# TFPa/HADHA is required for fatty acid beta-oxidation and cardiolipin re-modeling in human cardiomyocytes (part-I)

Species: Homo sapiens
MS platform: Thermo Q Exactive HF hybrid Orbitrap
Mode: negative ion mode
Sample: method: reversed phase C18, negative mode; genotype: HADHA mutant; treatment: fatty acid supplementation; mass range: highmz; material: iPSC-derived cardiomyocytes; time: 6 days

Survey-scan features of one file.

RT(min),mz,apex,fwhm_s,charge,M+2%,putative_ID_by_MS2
0.63,1500.0045,1.6e5,2,1,49,
3.32,1806.6946,3.3e5,3,-,-,
3.34,1813.7194,1.1e6,2,1,75,
3.34,1827.7337,7.6e5,2,1,-,
3.35,1829.7260,8.5e5,2,1,52,
3.35,1455.5262,3.5e5,2,1,44,
3.35,1213.5523,2.2e5,2,1,37,
3.35,1803.6902,5.3e5,3,1,99,
3.35,1807.6963,1.8e5,3,1,13,
3.78,1233.7130,6.9e5,2,1,25,
3.78,1209.6697,2.2e5,2,1,58,
3.78,1219.6975,1.4e5,2,1,26,
3.78,1315.7172,1.3e5,3,1,27,
3.78,1255.6946,1.3e5,3,1,27,
3.85,1542.0300,1.2e5,2,1,47,
3.90,1594.0590,3.4e5,2,1,50,
3.90,1616.0413,2.0e5,2,1,68,
3.92,1544.0459,1.5e6,2,1,46,
3.92,1566.0266,7.4e5,2,1,91,
3.92,1648.0342,1.2e5,2,1,53,
3.92,1590.0239,2.2e5,2,1,66,
3.97,1652.0273,2.0e5,3,1,94,
3.97,1738.0266,9.6e5,2,1,56,
3.97,1630.0441,4.4e5,2,1,50,
3.97,1716.0460,1.9e6,2,1,54,
3.97,1820.0302,1.9e5,2,1,62,
3.97,1692.0448,1.6e5,4,1,-,
4.00,1764.0415,3.2e5,2,1,57,
4.00,1742.0582,6.4e5,3,1,53,
4.02,1656.0599,3.6e5,2,1,51,
4.02,1741.0449,2.4e5,3,-,-,
4.02,1668.0445,1.3e5,2,1,37,
4.03,1768.0761,5.6e6,2,1,58,
4.03,1718.0597,1.0e6,2,1,57,
4.03,1706.0739,8.9e5,2,1,58,
4.03,1620.0737,2.5e5,2,1,53,
4.03,1632.0578,1.5e5,2,1,51,
4.03,1682.0757,1.5e6,2,1,54,
4.03,1790.0560,1.4e6,3,1,59,
4.03,1872.0590,2.2e5,3,1,65,
4.04,1596.0730,3.0e5,2,1,50,
4.04,1794.0817,2.5e5,2,1,50,
4.05,1704.0573,2.4e5,3,1,-,
4.05,1558.0707,1.7e5,2,1,51,
4.18,1285.6857,1.2e5,2,1,30,
4.18,1771.7016,1.4e5,2,1,97,
4.20,1311.7018,1.6e5,2,1,36,
4.21,1660.0914,6.4e5,3,1,50,
4.21,1261.7409,3.4e5,3,1,30,
4.21,1682.0729,2.6e5,3,1,61,
4.21,1522.0594,2.1e5,2,1,41,
4.21,1546.0573,1.4e5,2,1,-,
4.22,1976.2573,1.3e5,2,1,79,
4.22,1573.0701,2.8e5,3,1,14,
4.22,1954.2759,2.1e5,2,1,66,
4.23,1548.0751,6.3e6,2,1,47,
4.23,1570.0560,1.0e6,3,1,57,
4.23,1644.0966,2.5e5,2,1,51,
4.23,1652.0625,1.4e5,3,1,54,
4.25,1242.7419,1.3e5,3,1,13,
4.26,1241.7384,1.9e5,3,-,-,
4.30,1720.0765,2.4e5,2,1,-,
4.30,1742.0574,1.6e5,2,1,-,
4.30,1634.0758,1.6e5,3,1,-,
4.30,1613.0659,1.3e5,2,1,-,
4.33,1747.0944,1.9e5,5,-,-,
4.33,1697.0813,1.7e5,6,-,-,
4.34,1794.0889,2.7e5,3,1,66,
4.36,1772.1065,7.6e5,2,1,59,
4.36,1798.1242,1.2e5,3,1,55,
4.36,1744.0720,4.8e5,4,1,54,
4.36,1615.0801,3.0e5,4,1,50,
4.36,1743.0665,1.7e5,4,-,-,
4.36,1693.0472,1.7e5,3,-,-,
4.36,1696.0697,1.5e5,4,-,-,
4.36,1636.0874,1.3e5,4,1,52,
4.38,1672.0752,7.9e5,3,1,40,
4.38,1565.0641,2.3e5,3,1,39,
4.38,1225.7429,2.2e6,3,1,27,
4.38,1285.7643,9.4e5,3,1,30,
4.38,1261.7194,6.7e5,3,1,56,
4.38,1671.0701,3.5e5,3,-,-,
4.38,1271.7484,3.1e5,3,1,30,
4.38,1694.0542,3.0e5,3,1,-,
4.38,1288.7342,2.2e5,3,1,29,
4.38,1353.7509,1.3e5,3,1,31,
4.38,1307.7452,1.3e5,3,1,33,
4.40,1722.0908,2.6e6,2,1,55,
4.40,1721.0849,4.7e5,3,-,-,
4.40,1699.0943,2.2e5,3,1,22,
4.40,1876.0880,1.5e5,3,1,57,
4.41,1796.0921,7.3e5,4,-,-,
4.42,1772.1060,4.9e7,3,1,59,
4.42,1748.1066,6.4e6,3,1,60,
4.42,1686.1061,1.3e6,3,1,48,
4.42,1794.0860,1.3e6,4,1,-,
4.42,1647.0696,8.9e5,3,1,59,
4.42,1658.0752,3.2e5,2,1,-,
4.42,1712.1214,3.2e5,5,1,51,
4.42,1770.0876,3.0e5,4,-,-,
4.42,1797.0960,3.0e5,4,-,-,
4.42,1772.3957,2.8e5,3,1,75,
4.42,1211.7414,2.7e5,3,1,37,
4.42,1771.8115,2.7e5,3,1,-,
4.42,1726.1071,2.1e5,4,1,10,
4.42,1771.7309,1.6e5,3,1,52,
4.42,1685.0965,1.3e5,4,-,-,
4.42,1710.1035,1.3e5,4,1,-,
4.42,1736.1236,1.2e5,3,1,69,
4.42,1772.4799,1.2e5,2,3,-,
4.43,1773.3361,2.2e5,3,1,-,
4.43,1773.4879,1.2e5,3,-,-,
4.44,1684.0896,1.5e5,3,-,-,
4.44,1608.0581,4.4e6,2,1,50,
4.44,1771.0919,3.7e5,3,-,-,
4.44,1584.0546,3.5e5,3,-,-,
4.44,1604.1124,3.1e5,3,-,-,
4.44,1606.1230,1.5e5,3,1,-,
4.44,1753.1214,1.4e5,3,-,-,
4.44,1558.0233,1.5e5,4,1,-,
4.45,1444.0107,1.5e5,3,1,44,
4.45,1798.1188,1.6e6,3,1,60,
4.45,1605.1151,3.1e5,2,-,-,
4.45,1641.0963,2.5e5,5,1,-,
4.47,1634.0742,4.3e6,2,1,53,
4.47,1665.0959,7.8e5,2,1,64,
4.47,1470.0274,6.2e5,2,1,39,
4.47,1697.0845,5.8e5,2,1,62,
4.47,1673.0845,4.4e5,4,-,-,
4.47,1660.0908,3.3e5,3,1,58,
4.47,1691.1150,2.8e5,2,1,59,
4.48,1656.0562,1.6e5,3,1,-,
4.48,1591.0772,1.9e5,3,-,-,
4.49,1574.0896,5.9e5,3,1,50,
4.49,1527.0636,3.3e5,3,1,47,
4.49,1590.0735,2.1e5,3,-,-,
4.49,1566.0744,2.0e5,4,1,-,
4.49,1622.0601,1.5e5,4,1,-,
4.49,1553.0825,1.2e5,5,1,-,
4.49,1639.0866,1.2e5,4,-,-,
4.50,1496.0440,6.2e6,2,1,44,C80H153O20P2-
4.50,1611.0732,8.7e5,6,1,24,
4.50,1559.0524,6.3e5,3,1,47,
4.50,1535.0535,3.8e5,3,1,50,
4.50,1616.0897,2.6e5,4,1,69,
4.50,1598.0651,2.0e5,5,-,-,
4.50,1509.0383,1.9e5,4,1,53,
4.50,1581.0288,1.5e5,3,1,68,
4.50,1518.0248,1.4e5,3,1,48,
4.50,1504.0675,1.2e5,3,1,-,
4.51,1624.0795,2.7e5,5,-,-,
4.51,1650.0883,2.4e5,4,1,16,
4.51,1503.0638,1.3e5,3,-,-,
4.51,1585.0689,1.0e6,2,1,50,
4.51,1674.0925,5.1e5,5,1,45,
4.51,1700.1038,3.1e5,3,1,19,
4.51,1607.0492,2.9e5,3,1,-,
4.51,1599.0688,2.0e5,5,1,-,
4.51,1670.0497,1.4e5,4,1,91,
4.52,1696.0739,1.9e5,4,-,-,
4.54,1625.0834,2.2e5,5,1,23,
4.54,1592.0898,2.2e5,6,1,55,
4.54,1643.1156,2.1e5,5,1,31,
4.54,1646.0518,1.3e5,6,-,-,
4.56,1619.1136,1.4e5,4,1,-,
4.56,1568.0895,2.0e5,3,1,-,
4.59,1489.0964,4.6e5,2,1,-,
4.59,1539.1121,2.8e5,3,1,48,
4.59,1511.0801,1.7e5,2,1,-,
4.60,1476.1014,1.8e5,5,-,-,
4.61,1472.1208,1.5e5,4,1,-,
4.61,1532.1366,3.4e5,5,1,48,
4.61,1477.1014,2.0e5,5,-,-,
4.61,1798.8983,1.6e5,3,1,-,
4.61,1446.6135,1.2e5,3,2,-,
4.62,1491.1076,3.5e5,4,1,42,
4.62,1546.1534,2.9e5,4,1,47,
4.62,1464.1500,4.4e6,3,1,44,
4.62,1450.1346,1.8e6,4,1,43,
4.62,1440.1071,2.4e5,5,1,72,
4.62,1808.4245,1.5e5,2,2,-,
4.62,1518.1306,4.8e5,4,1,24,
4.64,1517.1272,4.8e5,5,-,-,
4.64,1478.1101,2.7e5,4,1,-,
4.64,1503.1122,2.0e5,4,1,-,
4.64,1448.1051,1.3e5,4,-,-,
4.66,1590.1324,1.1e6,3,1,48,
4.66,1672.1377,1.4e5,3,1,48,
4.68,1515.1133,4.3e5,2,1,-,
4.68,1537.0950,1.7e5,2,1,-,
4.68,1701.1178,1.8e5,2,1,56,
4.70,1626.0965,2.4e5,2,1,57,
4.70,1568.0862,2.1e5,2,1,77,
4.70,1593.0912,2.0e5,2,1,96,
4.70,1618.1048,1.8e5,2,1,79,
4.70,1543.0597,1.4e5,4,1,26,
4.71,1518.0740,5.5e5,3,1,69,
4.72,1521.0910,2.1e5,3,1,20,
4.72,1542.0556,3.0e5,4,-,-,
4.72,1456.0604,2.0e5,3,1,43,
